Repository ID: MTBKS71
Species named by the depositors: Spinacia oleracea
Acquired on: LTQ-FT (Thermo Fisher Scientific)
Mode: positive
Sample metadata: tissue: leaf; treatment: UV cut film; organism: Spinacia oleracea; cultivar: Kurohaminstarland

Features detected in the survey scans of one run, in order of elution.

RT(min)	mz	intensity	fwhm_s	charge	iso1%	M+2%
31.21	793.402	1.4e4	19	1	37	-
31.21	308.001	1.3e4	8	1	18	-
31.21	502.569	9.3e3	28	-	-	-
31.24	614.242	1.7e4	19	-	-	-
31.24	394.876	1.2e4	7	-	-	-
31.24	425.250	1.0e4	21	-	-	-
31.24	368.551	8.2e3	24	-	-	-
31.27	1241.448	2.6e4	14	-	-	-
31.27	610.213	1.0e4	302	-	-	-
31.27	1002.955	8.7e3	7	-	-	-
31.27	304.640	7.9e3	24	-	-	-
31.30	827.966	1.8e4	22	-	-	-
31.30	691.005	1.7e4	7	-	-	-
31.30	827.466	1.4e4	16	3	181	-
31.30	789.716	1.4e4	12	-	-	-
31.30	552.807	1.3e4	17	-	-	-
31.30	921.331	1.1e4	10	-	-	-
31.30	394.870	9.6e3	17	-	-	-
31.30	460.682	8.0e3	29	-	-	-
31.33	1240.696	2.7e4	17	2	97	-
31.33	691.018	1.6e4	9	-	-	-
31.33	308.001	1.4e4	9	1	16	91
31.33	789.730	1.3e4	10	-	-	-
31.33	1240.443	1.1e4	7	-	-	-
31.36	661.288	2.4e4	10	1	33	-
31.36	614.258	1.2e4	14	-	-	-
31.36	992.913	1.1e4	17	-	-	-
31.36	992.712	7.9e3	26	-	-	-
31.39	827.632	2.2e4	19	2	58	-
31.39	502.553	1.2e4	12	-	-	-
31.39	394.865	9.8e3	12	-	-	-
31.42	614.229	1.8e4	17	-	-	-
31.42	425.239	1.1e4	7	-	-	-
31.42	460.675	1.1e4	14	-	-	-
31.44	691.024	1.8e4	17	-	-	-
31.44	1141.661	8.8e3	29	-	-	-
31.47	1105.626	1.1e4	45	-	-	-
31.47	551.854	9.2e3	56	-	-	-
31.50	381.036	1.2e4	41	-	-	-
31.50	1002.353	8.9e3	10	-	-	-
31.56	614.264	1.6e4	19	-	-	-
31.59	394.882	1.0e4	23	-	-	-
31.59	425.257	9.6e3	28	-	-	-
31.62	691.037	1.6e4	28	-	-	-
31.62	551.353	1.6e4	50	-	-	-
31.62	552.840	1.2e4	14	-	-	-
31.62	789.758	1.2e4	16	-	-	-
31.62	460.701	9.0e3	14	-	-	-
31.62	1105.649	8.4e3	10	-	-	-
31.65	541.282	2.7e4	128	-	-	-
31.65	470.358	8.2e3	63	-	-	-
31.71	731.294	2.7e4	9	1	45	-
31.71	350.117	2.5e4	44	-	-	-
31.71	614.252	1.7e4	33	-	-	-
31.71	405.207	9.3e3	460	-	-	-
31.74	747.289	1.6e4	9	-	-	-
31.74	625.277	8.3e3	257	-	-	-
31.77	614.284	1.5e4	11	-	-	-
31.77	552.858	1.3e4	11	-	-	-
31.77	789.790	1.2e4	7	-	-	-
31.77	502.599	1.0e4	13	-	-	-
31.77	425.276	8.4e3	13	-	-	-
31.77	1382.093	8.2e3	5	-	-	-
31.80	308.001	1.2e4	34	-	-	-
31.80	1105.687	8.4e3	14	-	-	-
31.80	614.295	8.2e3	13	-	-	-
31.83	309.998	1.1e4	36	-	-	-
31.83	382.030	8.6e3	78	-	-	-
31.86	789.775	1.2e4	29	-	-	-
31.86	460.707	7.9e3	11	-	-	-
31.92	502.579	1.2e4	16	-	-	-
31.92	921.388	9.5e3	16	-	-	-
31.95	394.886	1.3e4	16	-	-	-
31.95	425.262	1.2e4	16	-	-	-
31.95	460.697	1.2e4	31	-	-	-
31.95	551.353	1.1e4	20	-	-	-
31.95	368.562	9.1e3	13	-	-	-
32.04	713.172	1.7e4	11	1	50	-
32.04	378.030	8.1e3	29	-	-	-
32.07	470.358	7.9e3	18	-	-	-
32.09	691.010	1.7e4	7	-	-	-
32.09	614.237	1.7e4	13	-	-	-
32.09	552.815	1.5e4	9	-	-	-
32.09	789.724	1.5e4	13	-	-	-
32.09	308.001	1.3e4	9	-	-	-
32.09	394.869	1.3e4	9	-	-	-
32.09	309.998	1.2e4	64	-	-	-
32.09	502.556	1.2e4	11	-	-	-
32.09	425.242	1.1e4	9	-	-	-
32.09	921.337	1.1e4	11	-	-	-
32.09	368.546	9.0e3	11	-	-	-
32.22	691.051	1.7e4	12	-	-	-
32.22	552.845	1.3e4	26	-	-	-
32.22	1339.436	1.2e4	16	-	-	-
32.22	460.705	9.6e3	14	-	-	-
32.22	502.586	9.4e3	17	-	-	-
32.26	804.063	2.1e4	14	-	-	-
32.26	1339.102	1.9e4	14	-	-	-
32.26	425.266	1.1e4	41	-	-	-
32.26	368.557	7.9e3	19	-	-	-
32.29	1338.767	2.3e4	16	1	24	-
32.29	803.260	1.5e4	19	1	76	-
32.29	381.036	1.3e4	79	-	-	-
32.29	1105.652	9.7e3	12	-	-	-
32.29	378.030	8.1e3	30	-	-	-
32.32	803.863	3.0e4	17	-	-	-
32.32	541.282	2.3e4	50	-	-	-
32.32	394.889	1.4e4	14	-	-	-
32.32	460.698	1.1e4	21	-	-	-
32.35	611.288	2.2e4	511	-	-	-
32.39	667.131	2.8e4	10	1	36	-
32.39	236.184	2.3e4	15	-	-	-
32.39	795.418	2.1e4	11	1	57	-
32.39	691.030	1.7e4	11	-	-	-
32.39	944.488	1.5e4	11	1	61	-
32.39	308.001	1.3e4	60	-	-	-
32.39	663.375	1.1e4	8	-	-	-
32.39	425.252	1.1e4	25	-	-	-
32.39	460.683	9.2e3	58	-	-	-
32.39	189.017	7.9e3	307	-	-	-
32.42	1005.828	8.3e3	11	-	-	-
32.48	350.117	2.3e4	22	1	29	-
32.48	810.388	1.7e4	602	-	-	-
32.48	789.752	1.4e4	13	-	-	-
32.48	425.258	1.0e4	7	-	-	-
32.48	921.371	1.0e4	21	-	-	-
32.48	1105.637	9.7e3	28	-	-	-
32.51	691.041	1.6e4	15	-	-	-
32.51	614.261	1.6e4	16	-	-	-
32.51	552.836	1.4e4	15	-	-	-
32.51	394.884	1.1e4	18	-	-	-
32.51	1382.020	9.6e3	18	-	-	-
32.54	236.184	1.9e4	12	-	-	-
32.60	812.418	1.4e4	26	-	-	-
32.66	507.273	1.9e4	30	1	30	-
32.69	614.247	1.6e4	12	-	-	-
32.69	502.565	1.1e4	9	-	-	-
32.69	523.360	9.5e3	53	-	-	-
32.72	1105.617	9.4e3	7	-	-	-
32.72	921.355	8.8e3	12	-	-	-
32.72	394.867	8.5e3	9	-	-	-
32.75	814.460	1.2e4	9	1	55	-
32.75	665.391	9.6e3	9	-	-	-
32.75	552.810	8.8e3	7	-	-	-
32.75	779.423	8.8e3	10	1	48	-
32.75	691.006	8.7e3	9	-	-	-
32.75	614.230	8.6e3	19	-	-	-
32.75	348.570	8.1e3	9	-	-	-
32.75	1393.277	8.0e3	7	1	75	-
32.80	502.573	9.3e3	28	-	-	-
32.83	552.830	1.2e4	21	-	-	-
32.83	1382.024	1.0e4	9	-	-	-
32.86	551.855	8.3e3	36	-	-	-
32.89	460.695	9.1e3	14	-	-	-
32.92	810.889	1.4e4	557	1	21	-
32.95	460.687	9.5e3	38	-	-	-
32.98	691.019	1.7e4	18	-	-	-
32.98	614.240	1.7e4	18	-	-	-
32.98	552.818	1.4e4	20	-	-	-
32.98	502.563	1.2e4	18	-	-	-
32.98	1105.616	1.0e4	24	-	-	-
32.98	1381.997	9.9e3	18	-	-	-
33.01	394.869	1.0e4	22	-	-	-
33.04	551.854	9.3e3	11	-	-	-
33.04	469.280	8.3e3	11	-	-	-
33.08	236.184	2.3e4	33	-	-	-
33.11	316.285	3.0e4	7	1	18	-
33.14	541.616	8.8e3	76	-	-	-
33.17	425.267	9.6e3	20	-	-	-
33.17	615.405	8.8e3	88	-	-	-
33.19	659.273	1.2e4	9	-	-	-
33.23	308.001	1.4e4	11	-	-	-
33.26	309.998	1.1e4	33	-	-	-
33.32	541.282	2.7e4	44	-	-	-
33.32	425.252	9.7e3	47	-	-	-
33.35	382.030	9.0e3	53	-	-	-
33.38	745.273	1.2e4	7	-	-	-
33.38	789.765	1.2e4	25	-	-	-
33.41	350.117	2.5e4	45	-	-	-
33.41	552.839	1.5e4	29	-	-	-
33.41	681.146	1.4e4	9	1	58	-
33.41	394.889	1.0e4	31	-	-	-
33.41	921.387	8.3e3	24	-	-	-
33.44	236.184	2.2e4	16	1	10	-
33.47	697.141	1.9e4	13	-	-	-
33.53	691.043	1.9e4	18	-	-	-
33.53	614.262	1.8e4	20	-	-	-
33.53	789.750	1.5e4	35	-	-	-
33.53	1382.033	1.0e4	14	-	-	-
33.53	1105.640	9.6e3	36	-	-	-
33.56	551.353	1.5e4	145	-	-	-
33.56	309.998	1.3e4	16	-	-	-
33.59	789.742	1.2e4	23	-	-	-
33.59	394.878	1.0e4	27	-	-	-
33.62	350.117	2.4e4	11	-	-	-
33.62	691.031	1.8e4	25	-	-	-
33.62	614.251	1.8e4	21	-	-	-
33.62	647.380	1.6e4	9	1	32	-
33.62	552.824	1.5e4	23	-	-	-
33.62	928.492	1.2e4	9	1	50	-
33.62	460.691	1.1e4	31	-	-	-
33.62	502.570	1.1e4	16	-	-	-
33.62	470.358	8.8e3	130	-	-	-
33.65	666.371	3.0e4	11	1	30	-
33.68	614.226	1.5e4	9	-	-	-
33.68	691.001	1.5e4	9	-	-	-
33.68	502.553	8.4e3	7	-	-	-
33.68	460.674	8.4e3	9	-	-	-
33.74	614.242	1.3e4	23	-	-	-
33.74	394.872	8.4e3	23	-	-	-
33.77	651.136	1.3e4	11	-	-	-
33.80	711.135	9.3e3	11	1	45	-
33.83	541.282	2.3e4	32	-	-	-
33.83	921.344	8.6e3	14	-	-	-
33.86	691.010	1.6e4	5	-	-	-
33.86	614.229	1.5e4	16	-	-	-
33.86	552.808	1.4e4	16	-	-	-
33.86	789.725	1.2e4	16	-	-	-
33.86	309.998	1.1e4	9	-	-	-
33.86	394.867	1.1e4	16	-	-	-
33.86	1381.980	9.7e3	12	-	-	-
33.86	425.244	9.5e3	18	-	-	-
33.86	502.557	9.4e3	7	-	-	-
33.86	1105.600	8.6e3	12	-	-	-
33.89	665.391	2.5e4	9	1	37	-
33.89	552.814	1.1e4	9	-	-	-
33.89	460.680	8.4e3	23	-	-	-
33.92	394.878	1.0e4	29	-	-	-
33.92	425.254	9.5e3	13	-	-	-
33.98	789.732	9.9e3	5	-	-	-
33.98	541.617	8.8e3	41	-	-	-
34.01	552.831	1.5e4	18	-	-	-
34.01	394.884	1.1e4	18	-	-	-
34.01	921.370	9.7e3	14	-	-	-
34.04	469.354	2.5e4	417	-	-	-
34.04	691.036	1.8e4	16	-	-	-
34.04	614.258	1.8e4	18	-	-	-
34.04	502.574	1.1e4	28	-	-	-
34.04	425.258	1.0e4	30	-	-	-
34.04	1105.640	1.0e4	25	-	-	-
34.04	460.696	9.8e3	15	-	-	-
34.10	382.030	8.8e3	32	-	-	-
34.16	376.033	8.3e3	18	-	-	-
34.19	308.001	1.4e4	61	-	-	-
34.19	309.998	1.3e4	19	-	-	-
34.22	378.030	9.1e3	27	-	-	-
34.24	350.117	2.6e4	54	-	-	-
34.24	485.288	2.5e4	51	1	25	-
34.24	614.273	1.6e4	12	-	-	-
34.24	691.052	1.6e4	18	-	-	-
34.24	552.846	1.3e4	16	-	-	-
34.24	394.892	1.1e4	23	-	-	-
34.24	425.271	9.8e3	10	-	-	-
34.24	1382.060	9.5e3	14	-	-	-
34.27	812.444	1.8e4	9	1	36	-
34.27	930.508	1.4e4	9	1	66	-
34.27	663.375	1.4e4	9	-	-	-
34.27	789.774	1.3e4	14	-	-	-
34.27	502.591	9.2e3	18	-	-	-
34.27	394.897	8.7e3	11	-	-	-
34.30	599.411	9.0e3	40	-	-	-
34.33	309.998	1.4e4	11	-	-	-
34.33	394.887	1.1e4	9	-	-	-
34.33	382.030	8.4e3	15	-	-	-
34.37	1276.925	2.5e4	11	1	31	-
34.37	1277.426	1.9e4	13	-	-	-
34.37	691.043	1.6e4	9	-	-	-
34.37	1382.043	1.1e4	17	-	-	-
34.37	502.581	9.6e3	78	-	-	-
34.37	460.704	8.4e3	18	-	-	-
34.40	649.396	3.1e4	11	1	31	-
34.40	1276.673	2.0e4	11	2	149	-
34.40	448.246	1.5e4	7	-	-	-
34.40	798.466	1.0e4	7	-	-	-
34.43	394.874	1.1e4	17	-	-	-
34.46	614.234	8.5e3	22	-	-	-
34.49	614.245	1.5e4	15	-	-	-
34.49	309.998	1.5e4	11	-	-	-
34.49	691.014	1.5e4	15	-	-	-
34.49	552.818	1.2e4	15	-	-	-
34.49	789.727	1.1e4	13	-	-	-
34.49	502.564	1.0e4	17	-	-	-
34.49	425.249	9.7e3	11	-	-	-
34.52	552.825	1.3e4	13	-	-	-
34.52	502.571	9.1e3	17	-	-	-
34.52	921.361	9.0e3	24	-	-	-
34.58	691.048	1.7e4	9	-	-	-
34.58	308.001	1.4e4	29	-	-	-
34.61	839.372	2.3e4	42	1	58	15
34.61	425.259	9.3e3	11	-	-	-
34.61	460.699	8.6e3	9	-	-	-
34.64	842.419	1.8e4	29	1	38	-
34.64	1382.016	1.0e4	79	-	-	-
34.64	1105.626	9.0e3	17	-	-	-
34.67	839.430	1.8e4	9	1	34	-
34.67	551.854	1.0e4	22	-	-	-
34.73	691.060	1.3e4	13	-	-	-
34.73	614.276	1.3e4	26	-	-	-
34.73	789.775	1.0e4	9	-	-	-
34.73	502.590	8.1e3	24	-	-	-
34.76	789.791	8.7e3	11	-	-	-
34.79	350.117	2.4e4	30	-	-	-
34.79	610.213	8.8e3	135	-	-	-
34.79	711.157	8.4e3	13	-	-	-
34.82	614.252	1.6e4	29	-	-	-
34.82	552.828	1.4e4	13	-	-	-
34.82	309.998	1.3e4	33	-	-	-
34.82	394.881	1.2e4	28	-	-	-
34.82	502.572	1.0e4	11	-	-	-
34.85	236.184	2.5e4	37	-	-	-
34.88	552.848	1.1e4	24	-	-	-
34.92	502.581	9.5e3	30	-	-	-
34.95	308.001	1.5e4	17	-	-	-
34.98	1237.692	1.6e4	11	3	217	-
34.98	382.030	8.3e3	20	-	-	-
34.98	921.397	8.1e3	28	-	-	-
35.01	280.155	8.4e3	11	-	-	-
35.04	681.147	1.3e4	11	1	31	-
35.07	614.244	1.6e4	20	-	-	-
35.07	691.029	1.6e4	61	-	-	-
35.07	502.567	8.8e3	20	-	-	-
35.13	921.374	9.8e3	26	-	-	-
35.16	691.043	1.7e4	16	-	-	-
35.16	789.759	1.5e4	15	-	-	-
35.16	1105.638	9.3e3	35	-	-	-
35.16	425.263	8.6e3	48	-	-	-
35.29	541.282	2.5e4	93	-	-	-
35.29	236.184	1.9e4	15	-	-	-
35.29	309.998	1.3e4	29	-	-	-
35.32	350.117	2.4e4	42	-	-	-
35.32	308.001	1.1e4	13	-	-	-
35.35	614.247	1.5e4	11	-	-	-
35.35	691.023	1.3e4	13	-	-	-
35.35	394.875	1.1e4	24	-	-	-
35.35	460.687	9.7e3	18	-	-	-
35.35	470.358	8.4e3	108	-	-	-
35.35	425.250	8.4e3	16	-	-	-
35.35	502.564	8.1e3	9	-	-	-
35.38	551.353	1.5e4	104	-	-	-
35.38	789.740	1.3e4	18	-	-	-
35.38	381.036	1.2e4	168	-	-	-
35.44	1125.688	1.5e4	70	-	-	-
35.44	490.294	1.5e4	9	-	-	-
35.44	382.030	9.4e3	18	-	-	-
35.47	614.270	1.5e4	11	-	-	-
35.47	552.844	1.3e4	11	-	-	-
35.47	394.894	1.1e4	11	-	-	-
35.47	425.270	9.4e3	7	-	-	-
35.47	502.587	9.3e3	9	-	-	-
35.47	1105.656	8.6e3	11	-	-	-
35.47	921.386	8.5e3	15	-	-	-
35.47	304.640	8.0e3	15	-	-	-
35.47	368.568	7.9e3	11	-	-	-
35.50	812.420	1.1e4	84	-	-	-
35.50	617.421	1.0e4	11	-	-	-
35.53	609.266	1.6e4	505	-	-	-
35.53	308.001	1.2e4	24	-	-	-
35.59	614.258	1.5e4	11	-	-	-
35.62	649.396	2.6e4	11	1	48	-
35.62	425.260	8.3e3	29	-	-	-
35.68	552.812	1.2e4	27	-	-	-
35.68	789.720	1.2e4	15	-	-	-
35.68	394.869	9.6e3	15	-	-	-
35.68	921.333	8.6e3	22	-	-	-
35.71	502.563	8.0e3	18	-	-	-
35.74	691.011	1.4e4	13	-	-	-
35.74	309.998	1.3e4	20	-	-	-
35.77	541.282	2.8e4	45	-	-	-
35.77	394.889	1.1e4	15	-	-	-
35.83	460.697	1.1e4	29	-	-	-
35.87	765.444	1.8e4	11	1	49	-
35.87	614.254	1.8e4	15	-	-	-
35.87	691.035	1.7e4	11	-	-	-
35.87	789.751	1.4e4	11	-	-	-
35.87	394.882	1.2e4	7	-	-	-
35.87	502.573	1.2e4	11	-	-	-
35.87	921.372	1.0e4	9	-	-	-
35.87	541.616	9.2e3	50	-	-	-
35.90	663.376	1.1e4	11	-	-	-
35.90	425.254	1.1e4	15	-	-	-
35.90	368.555	8.9e3	13	-	-	-
35.93	308.001	1.3e4	21	-	-	-
35.93	552.825	1.3e4	15	-	-	-
35.93	460.690	9.9e3	26	-	-	-
35.96	614.248	1.5e4	15	-	-	-
35.96	691.025	1.5e4	13	-	-	-
35.96	789.741	1.3e4	23	-	-	-
35.96	394.877	9.2e3	11	-	-	-
35.96	551.854	8.7e3	54	-	-	-
35.96	921.358	8.6e3	17	-	-	-
36.05	552.839	1.5e4	30	-	-	-
36.05	1461.769	1.3e4	12	-	-	-
36.05	394.892	1.3e4	20	-	-	-
36.05	1461.436	1.1e4	10	1	96	-
36.05	1462.101	9.1e3	10	-	-	-
36.08	350.117	2.3e4	39	1	22	-
36.12	1294.420	1.2e4	10	-	-	-
36.12	382.030	8.2e3	103	-	-	-
36.12	1294.169	8.0e3	8	-	-	-
36.15	236.184	2.4e4	14	-	-	-
